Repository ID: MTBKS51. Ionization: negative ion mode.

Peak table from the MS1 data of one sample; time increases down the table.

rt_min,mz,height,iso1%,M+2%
14.06,518.968,1.1e1,-,-
14.06,274.783,1.0e1,-,-
14.07,197.862,6.7e0,-,-
14.08,200.863,3.2e1,-,-
14.08,293.185,1.1e1,-,-
14.08,470.229,5.1e0,-,-
14.09,698.490,1.1e1,-,-
14.10,112.987,1.9e1,-,-
14.11,128.933,9.5e0,-,-
14.11,134.899,2.3e1,-,-
14.13,118.930,1.8e1,-,-
14.13,715.596,5.1e0,-,-
14.14,270.862,9.1e0,-,-
14.15,117.933,4.4e1,-,-
14.15,274.796,1.5e1,-,-
14.15,641.430,1.2e1,-,-
14.15,154.955,6.1e0,-,-
14.16,485.291,3.1e1,-,-
14.17,198.865,8.0e0,-,-
14.18,144.926,4.3e1,-,-
14.19,125.933,4.1e1,-,-
14.19,113.932,1.7e1,-,-
14.20,465.349,1.7e1,-,-
14.21,751.573,6.1e0,-,-
14.21,190.861,6.1e0,-,-
14.22,486.288,1.4e1,-,-
14.22,136.896,1.3e1,-,-
14.25,199.858,4.2e1,-,-
14.25,200.863,2.9e1,-,-
14.25,216.863,2.2e1,-,-
14.25,189.861,8.1e0,-,-
14.25,129.933,7.2e0,-,-
14.25,197.864,6.7e0,-,-
14.26,172.870,1.7e1,-,-
14.27,838.507,1.0e1,-,-
14.27,171.942,6.1e0,-,-
14.27,241.803,9.1e0,-,-
14.28,141.930,8.0e0,-,-
14.29,102.942,2.4e1,-,-
14.29,127.933,1.0e1,-,-
